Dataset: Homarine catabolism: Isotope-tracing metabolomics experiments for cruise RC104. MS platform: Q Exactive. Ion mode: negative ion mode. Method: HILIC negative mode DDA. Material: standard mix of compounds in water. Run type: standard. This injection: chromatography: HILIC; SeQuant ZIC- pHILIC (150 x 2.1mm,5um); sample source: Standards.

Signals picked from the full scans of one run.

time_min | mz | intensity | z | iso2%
0.10 | 211.279 | 6.6e4 | - | -
0.10 | 212.874 | 6.1e4 | - | -
0.10 | 63.991 | 4.3e4 | - | -
0.10 | 61.013 | 2.3e4 | - | -
0.13 | 147.019 | 1.3e4 | - | -
0.15 | 212.237 | 4.7e4 | - | -
0.16 | 212.123 | 2.3e4 | - | -
0.23 | 211.912 | 5.1e4 | - | -
0.23 | 139.975 | 2.4e4 | - | -
0.23 | 114.901 | 1.0e4 | - | -
0.25 | 167.952 | 1.5e4 | - | -
0.28 | 212.018 | 3.6e4 | - | -
0.28 | 160.051 | 1.6e4 | - | -
0.28 | 108.038 | 1.0e4 | - | -
0.30 | 114.935 | 2.2e4 | - | -
0.30 | 297.153 | 1.7e4 | - | -
0.32 | 189.077 | 1.9e4 | - | -
0.35 | 355.187 | 2.1e4 | - | -
0.35 | 107.049 | 1.3e4 | - | -
0.35 | 91.039 | 1.1e4 | - | -
0.36 | 211.067 | 1.5e4 | - | -
0.36 | 99.925 | 1.1e4 | - | -
0.38 | 135.066 | 4.4e4 | - | -
0.38 | 108.019 | 4.4e4 | - | -
0.38 | 112.050 | 4.1e4 | - | -
0.38 | 111.019 | 4.0e4 | - | -
0.38 | 212.131 | 3.2e4 | - | -
0.38 | 149.046 | 3.2e4 | - | -
0.38 | 98.035 | 3.0e4 | - | -
0.38 | 69.008 | 2.9e4 | - | -
0.38 | 84.019 | 2.8e4 | - | -
0.38 | 160.062 | 2.6e4 | - | -
0.38 | 161.046 | 2.1e4 | - | -
0.38 | 152.046 | 2.0e4 | - | -
0.38 | 135.030 | 2.0e4 | - | -
0.38 | 115.050 | 1.8e4 | - | -
0.38 | 85.039 | 1.8e4 | - | -
0.38 | 87.008 | 1.7e4 | - | -
0.38 | 148.062 | 1.6e4 | - | -
0.38 | 132.019 | 1.5e4 | - | -
0.38 | 110.024 | 1.5e4 | - | -
0.38 | 164.082 | 1.2e4 | - | -
0.38 | 95.060 | 1.0e4 | - | -
0.40 | 133.051 | 5.9e4 | - | -
0.40 | 76.987 | 4.7e4 | - | -
0.40 | 163.062 | 4.6e4 | - | -
0.40 | 104.024 | 1.7e4 | - | -
0.40 | 61.992 | 1.3e4 | - | -
0.40 | 94.037 | 1.2e4 | - | -
0.43 | 212.026 | 2.1e4 | - | -
0.43 | 212.124 | 1.9e4 | - | -
0.43 | 160.014 | 1.1e4 | - | -
0.45 | 132.867 | 1.2e4 | - | -
0.50 | 272.019 | 1.7e4 | - | -
0.50 | 115.003 | 1.2e4 | - | -
0.52 | 62.984 | 1.3e4 | - | -
0.56 | 277.145 | 1.0e4 | - | -
0.58 | 128.034 | 1.3e4 | - | -
0.61 | 246.930 | 1.3e4 | - | -
0.61 | 119.034 | 9.9e3 | - | -
0.63 | 74.993 | 4.8e4 | - | -
0.63 | 110.024 | 1.0e4 | - | -
0.67 | 211.067 | 1.3e4 | - | -
0.69 | 250.037 | 2.1e4 | - | -
0.69 | 212.876 | 1.4e4 | - | -
0.72 | 244.906 | 1.7e4 | - | -
0.72 | 157.010 | 1.1e4 | - | -
0.73 | 130.040 | 5.9e4 | - | -
0.73 | 131.035 | 5.1e4 | - | -
0.73 | 171.067 | 3.4e4 | - | -
0.73 | 146.071 | 2.8e4 | - | -
0.73 | 116.024 | 2.2e4 | - | -
0.73 | 114.935 | 2.2e4 | - | -
0.73 | 149.046 | 1.6e4 | - | -
0.73 | 107.037 | 1.6e4 | - | -
0.73 | 119.060 | 1.5e4 | - | -
0.73 | 133.040 | 1.4e4 | - | -
0.73 | 200.093 | 1.4e4 | - | -
0.73 | 95.984 | 1.2e4 | - | -
0.73 | 180.989 | 1.2e4 | - | -
0.73 | 185.082 | 1.0e4 | - | -
0.73 | 119.024 | 1.0e4 | - | -
0.75 | 138.940 | 1.4e4 | - | -
0.75 | 198.954 | 1.2e4 | - | -
0.77 | 105.935 | 3.2e4 | - | -
0.77 | 145.970 | 1.1e4 | - | -
0.77 | 127.075 | 1.0e4 | - | -
0.80 | 123.055 | 4.8e4 | - | -
0.80 | 147.067 | 4.2e4 | - | -
0.80 | 157.051 | 3.5e4 | - | -
0.80 | 108.019 | 2.0e4 | - | -
0.80 | 189.077 | 1.9e4 | - | -
0.80 | 337.331 | 1.7e4 | - | -
0.80 | 112.050 | 1.6e4 | - | -
0.80 | 116.933 | 1.2e4 | - | -
0.80 | 143.070 | 1.0e4 | - | -
0.80 | 117.091 | 9.8e3 | - | -
0.82 | 212.239 | 2.1e4 | - | -
0.84 | 211.787 | 1.6e4 | - | -
0.84 | 124.000 | 1.3e4 | - | -
